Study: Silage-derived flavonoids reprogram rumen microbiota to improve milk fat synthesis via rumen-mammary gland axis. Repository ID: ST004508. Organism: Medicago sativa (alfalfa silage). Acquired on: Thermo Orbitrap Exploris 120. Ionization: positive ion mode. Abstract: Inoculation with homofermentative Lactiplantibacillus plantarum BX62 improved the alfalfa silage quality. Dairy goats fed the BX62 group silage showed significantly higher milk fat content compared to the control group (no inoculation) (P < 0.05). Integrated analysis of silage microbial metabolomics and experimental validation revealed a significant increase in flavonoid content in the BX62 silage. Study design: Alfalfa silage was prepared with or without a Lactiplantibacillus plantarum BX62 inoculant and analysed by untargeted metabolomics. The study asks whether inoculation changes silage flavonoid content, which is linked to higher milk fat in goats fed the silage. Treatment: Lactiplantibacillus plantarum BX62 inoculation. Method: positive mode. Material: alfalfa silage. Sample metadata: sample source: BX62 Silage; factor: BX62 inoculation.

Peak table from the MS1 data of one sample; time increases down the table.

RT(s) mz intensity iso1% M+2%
256 605.441 1.9e6 46 -
256 265.178 1.3e6 - -
257 327.253 2.3e6 - -
257 416.301 2.2e6 32 -
257 913.515 1.6e6 57 -
257 223.169 1.6e6 - -
257 303.232 6.8e6 - -
257 635.415 4.3e6 41 12
257 781.473 3.4e6 - -
257 253.216 2.6e6 - -
257 357.264 2.4e6 - -
257 235.205 2.3e6 - -
257 469.332 1.6e6 - -
257 217.195 1.5e6 - -
257 685.356 1.5e6 46 -
257 281.211 7.2e6 20 16
257 245.175 2.1e6 - -
257 360.311 1.4e6 - -
257 355.225 1.3e6 - -
258 263.237 6.7e6 20 -
258 281.247 6.5e6 18 -
258 617.403 4.7e6 44 11
258 267.157 2.7e6 - -
258 301.216 2.4e6 20 -
258 400.306 2.3e6 - -
258 312.326 2.2e6 26 -
258 407.327 2.0e6 26 -
258 293.284 2.0e6 - -
258 245.226 1.5e6 - -
258 338.268 7.5e6 21 -
258 423.362 4.8e6 46 -
258 360.251 4.2e6 22 -
258 599.393 3.9e6 37 -
258 352.247 3.7e6 22 -
258 344.316 2.7e6 21 -
258 782.476 1.8e6 - -
258 538.410 1.5e6 - -
258 277.180 8.7e6 19 -
258 85.076 7.9e6 - -
258 345.240 7.6e6 21 -
258 295.190 6.1e6 16 -
258 287.237 2.9e6 27 -
258 438.331 1.5e6 - -
258 333.146 1.5e6 - -
259 305.247 7.3e6 20 -
259 263.200 7.1e6 18 -
259 326.232 4.4e6 24 -
259 347.162 4.0e6 24 -
259 357.203 3.6e6 25 -
259 643.418 2.5e6 46 -
259 647.452 1.4e6 36 -
259 304.235 1.4e6 - -
259 639.387 1.4e6 - -
259 311.258 5.2e6 15 -
259 293.247 3.3e6 - -
259 422.289 1.9e6 - -
259 405.261 1.7e6 - -
259 515.263 1.5e6 - -
260 359.279 5.0e6 20 -
260 797.468 4.9e6 47 14
260 946.535 2.8e6 22 -
260 493.280 2.4e6 41 -
260 382.295 2.2e6 29 -
260 404.278 1.8e6 28 -
260 440.358 1.8e6 - -
260 455.241 1.3e6 - -
260 450.285 1.2e6 - -
260 104.837 2.2e6 - -
260 388.306 2.0e6 - -
260 445.314 1.7e6 - -
260 253.162 1.5e6 - -
260 966.511 6.5e6 34 -
260 195.138 4.2e6 13 -
260 435.274 2.8e6 29 -
260 457.256 2.6e6 29 -
260 452.301 2.4e6 40 -
261 641.297 2.4e6 40 -
261 253.180 2.4e6 - -
261 281.172 2.3e6 - -
261 259.190 2.2e6 - -
261 361.295 2.0e6 - -
261 346.259 1.9e6 - -
261 255.195 1.9e6 - -
261 207.138 1.7e6 - -
261 435.290 1.6e6 - -
261 417.263 1.4e6 - -
261 322.274 9.2e6 21 -
261 294.242 4.3e6 18 -
261 383.278 3.6e6 19 -
261 370.331 3.4e6 26 -
261 362.267 2.9e6 - -
261 446.289 2.3e6 25 -
261 316.225 1.7e6 - -
261 426.322 9.5e6 28 -
261 1045.559 2.0e6 56 -
262 318.240 7.3e6 21 -
262 215.164 6.6e6 15 -
262 425.378 6.5e6 29 -
262 358.295 5.4e6 20 -
262 393.261 4.6e6 28 -
262 448.304 4.2e6 29 -
262 261.221 3.8e6 - -
262 265.216 2.5e6 24 -
262 393.312 2.0e6 23 -
262 211.133 1.4e6 - -
262 379.225 1.3e6 - -
263 458.313 3.7e6 26 -
263 423.272 2.0e6 22 -
263 358.258 1.7e6 - -
263 363.214 6.0e6 19 -
263 391.263 2.2e6 36 -
263 373.253 1.9e6 30 -
263 341.232 1.9e6 - -
263 249.221 1.7e6 - -
263 384.311 1.5e6 - -
263 655.313 1.3e6 42 -
263 267.268 1.3e6 - -
263 313.177 1.3e6 - -
264 323.222 7.8e6 20 -
264 76.039 2.6e6 - -
264 334.236 2.5e6 24 -
264 285.206 1.4e6 - -
264 313.237 8.8e6 20 -
264 421.256 7.0e6 24 -
264 327.232 6.1e6 22 -
264 314.269 1.5e6 - -
264 408.275 1.3e6 - -
264 347.162 1.3e6 - -
264 326.232 3.2e6 - -
264 368.279 2.0e6 - -
265 341.269 6.8e6 - -
265 440.280 1.3e6 - -
265 263.237 7.8e6 20 -
265 416.290 5.9e6 21 -
265 249.185 4.8e6 18 -
265 267.195 3.8e6 18 -
265 329.268 1.5e6 - -
266 289.216 9.0e6 18 -
266 281.247 7.8e6 20 -
266 299.258 7.1e6 20 -
266 235.169 6.9e6 18 -
266 363.193 3.5e6 23 -
266 370.295 2.8e6 32 -
266 245.226 1.7e6 - -
266 551.265 1.6e6 - -
266 251.201 1.6e6 - -
266 480.273 1.5e6 - -
266 257.190 7.5e6 19 -
266 457.368 3.5e6 42 -
266 498.400 3.1e6 29 -
266 503.356 2.9e6 32 -
266 350.239 2.4e6 - -
266 481.373 1.6e6 - -
266 455.277 1.5e6 36 -
266 425.289 1.5e6 - -
267 307.263 8.5e6 23 -
267 193.159 6.3e6 15 -
267 375.214 5.9e6 25 -
267 201.164 3.8e6 18 -
267 328.247 3.0e6 24 -
267 203.143 2.6e6 - -
267 625.408 2.5e6 48 -
267 446.420 2.5e6 34 -
267 291.232 2.2e6 24 71
267 227.164 1.9e6 - -
267 450.321 1.8e6 33 -
267 221.154 1.7e6 - -
267 185.132 1.5e6 - -
267 460.306 1.4e6 - -
267 499.376 5.1e6 36 -
267 320.256 3.1e6 - -
267 655.276 2.9e6 44 -
267 494.421 1.6e6 - -
267 373.235 6.7e6 23 -
267 327.253 4.5e6 - -
267 349.177 2.8e6 - -
267 403.245 1.4e6 - -
267 281.172 1.4e6 - -
268 345.204 8.0e6 20 -
268 259.205 5.4e6 20 -
268 571.436 3.4e6 38 -
268 241.195 1.5e6 - -
268 397.235 1.5e6 - -
268 899.500 1.3e6 67 -
268 661.427 1.3e6 - -
268 397.211 1.3e6 - -
268 333.242 6.0e6 21 -
268 625.266 3.7e6 43 -
268 74.060 3.4e6 - -
268 305.211 2.8e6 - -
268 633.415 2.5e6 46 -
268 789.440 1.7e6 50 -
268 611.467 1.2e6 - -
268 615.483 1.2e6 - -
268 819.450 8.5e6 47 13
268 338.269 4.6e6 - -
268 309.224 4.1e6 18 -
268 209.153 3.7e6 - -
268 407.278 3.3e6 - -
268 569.420 2.2e6 40 -
268 424.305 1.9e6 34 -
268 247.206 1.7e6 - -
268 655.477 1.6e6 66 -
268 600.468 1.3e6 - -
268 406.293 1.3e6 - -
269 327.232 4.0e6 23 -
269 290.211 2.6e6 - -
269 633.494 2.5e6 47 -
269 448.304 2.1e6 32 -
269 429.261 1.7e6 - -
269 103.086 3.0e6 - -
270 293.247 7.1e6 20 -
270 329.268 6.2e6 16 -
270 597.370 4.5e6 36 -
270 311.258 4.0e6 22 -
270 426.321 2.1e6 30 -
270 611.285 1.8e6 35 -
270 282.178 2.8e6 - -
270 227.121 2.1e6 - -
270 460.328 1.7e6 - -
270 328.242 1.5e6 - -
271 587.343 9.5e6 32 8
271 209.111 8.8e6 13 -
271 304.160 3.2e6 - -
271 171.059 2.4e6 - -
271 195.095 2.1e6 - -
271 395.277 2.1e6 - -
271 314.342 1.5e6 - -
271 743.437 1.7e6 44 -
271 761.448 1.6e6 38 -
271 567.403 1.6e6 35 -
271 561.397 4.0e6 28 -
271 392.279 1.7e6 33 -
272 333.204 9.2e6 20 -
272 301.141 8.1e6 17 -
272 556.442 5.5e6 32 -
272 149.023 3.8e6 - -
272 345.204 3.3e6 23 -
272 539.415 2.4e6 31 -
272 417.279 1.9e6 36 -
272 309.279 1.6e6 - -
272 328.248 1.5e6 - -
272 331.284 1.5e6 - -
272 318.240 5.1e6 21 -
272 320.256 3.8e6 19 -
272 313.274 3.6e6 15 -
272 344.278 2.8e6 24 -
273 172.133 2.3e6 - -
273 400.306 2.3e6 27 -
273 359.279 2.0e6 - -
273 923.500 1.7e6 57 -
273 1070.059 1.4e6 40 -
273 492.316 1.3e6 37 -
273 331.188 1.3e6 - -
273 85.076 7.2e6 - -
273 376.284 5.8e6 24 -
273 370.295 1.8e6 - -
273 239.179 1.7e6 - -
273 295.190 1.5e6 - -
273 440.300 1.5e6 - -
273 377.209 7.8e6 20 9
273 263.200 6.4e6 19 -
273 261.221 5.7e6 20 -
273 309.242 4.7e6 - -
273 467.348 4.4e6 24 -
273 297.242 3.9e6 25 -
273 397.295 3.0e6 - -
273 277.180 2.8e6 - -
273 1091.539 2.7e6 60 -
273 201.148 2.6e6 - -
273 249.185 2.4e6 - -
273 271.242 2.1e6 - -
273 217.159 2.1e6 - -
273 428.301 1.9e6 - -
273 289.253 1.2e6 - -
274 377.266 6.2e6 24 -
274 419.240 4.1e6 23 -
274 265.216 2.9e6 - -
274 470.348 2.8e6 42 -
274 442.316 2.4e6 31 -
274 347.258 2.3e6 23 -
274 454.317 2.1e6 35 -
274 414.285 2.0e6 - -
274 456.333 1.9e6 - -
274 355.284 1.7e6 - -
274 350.239 1.7e6 - -
274 278.188 1.7e6 - -
274 615.405 1.6e6 46 -
274 243.211 1.6e6 - -
274 551.265 6.4e6 36 -
274 336.251 4.0e6 19 -
274 195.138 1.9e6 - -
274 283.227 1.7e6 - -
274 383.257 1.5e6 - -
274 325.237 6.6e6 20 -
274 227.164 6.2e6 13 -
274 181.122 4.3e6 14 -
274 241.180 4.1e6 17 -
274 1071.564 2.7e6 - -
274 658.510 1.7e6 39 -
274 428.337 1.2e6 - -
275 405.261 4.3e6 - -
275 617.422 2.2e6 - -
275 372.274 1.8e6 28 -
275 380.279 2.3e6 - -
276 179.143 7.6e6 14 -
276 259.205 3.6e6 - -
276 666.530 2.4e6 38 -
276 355.248 1.5e6 - -
276 612.468 1.4e6 - -
276 653.439 1.3e6 - -
276 377.230 3.9e6 25 -
276 285.206 2.1e6 - -
276 418.305 2.0e6 - -
276 470.384 1.9e6 29 -
276 419.277 1.8e6 - -
276 385.342 1.8e6 - -
276 273.206 1.5e6 - -
276 425.175 2.5e6 29 -
276 382.267 2.0e6 - -
276 447.157 1.4e6 - -
276 442.201 1.2e6 - -
277 622.504 4.0e6 41 -
277 670.561 1.7e6 - -
277 611.250 1.4e6 41 -
277 428.277 1.4e6 - -
277 668.546 1.3e6 - -
277 614.484 6.5e6 36 8
277 406.295 4.9e6 25 -
277 619.440 4.6e6 35 -
277 557.457 3.6e6 40 63
277 597.458 3.6e6 42 -
277 611.428 3.6e6 35 -
277 388.342 2.6e6 29 -
277 434.311 1.3e6 - -
277 570.421 1.3e6 - -
277 340.284 4.2e6 21 -
277 333.183 4.1e6 - -
277 430.293 3.9e6 29 -
277 374.290 2.7e6 - -
277 388.306 2.5e6 27 -
277 249.221 2.1e6 - -
277 356.316 2.1e6 23 -
277 391.246 1.8e6 - -
278 435.272 2.5e6 24 -
278 215.164 1.4e6 - -
278 353.268 4.1e6 - -
278 76.039 3.8e6 - -
278 99.055 3.4e6 - -
278 344.316 1.9e6 - -
278 83.060 1.6e6 - -
278 526.394 1.4e6 42 -
278 338.268 1.3e6 - -
279 407.277 3.7e6 - -
279 716.552 2.3e6 39 -
279 331.284 2.3e6 - -
279 237.185 2.3e6 - -
279 439.357 2.0e6 35 -
279 721.508 2.0e6 46 -
279 278.188 2.0e6 - -
279 413.290 1.8e6 - -
279 310.238 9.0e6 19 -
279 941.510 8.8e6 - -
279 203.179 4.2e6 16 -
279 963.492 3.0e6 - -
279 409.274 2.7e6 23 -
279 347.219 2.3e6 - -
279 351.289 2.0e6 - -
279 457.368 1.9e6 - -
279 296.198 1.8e6 - -
279 359.219 8.5e6 - -
279 345.300 5.9e6 26 -
279 354.263 2.6e6 22 -
279 327.253 2.0e6 - -
279 391.283 1.4e6 - -
280 349.274 8.2e6 22 -
280 309.279 4.0e6 22 -
280 322.236 1.6e6 - -
280 358.295 9.3e6 23 -
280 331.224 7.7e6 20 -
280 219.174 7.6e6 14 -
280 323.222 6.2e6 23 -
280 942.514 4.9e6 38 -
280 396.311 4.0e6 31 -
280 378.300 3.2e6 25 -
280 345.183 1.6e6 - -
280 387.257 1.4e6 - -
280 670.510 1.3e6 - -
280 840.547 1.3e6 - -
280 314.269 5.5e6 20 -
280 345.203 3.9e6 28 -
280 342.300 2.8e6 22 -
280 258.243 2.2e6 - -
280 289.216 1.7e6 - -
280 964.496 1.6e6 - -
280 411.310 1.3e6 - -
281 386.327 6.7e6 25 -
281 375.251 5.9e6 23 -
281 389.266 5.7e6 24 14
281 241.180 5.5e6 15 -
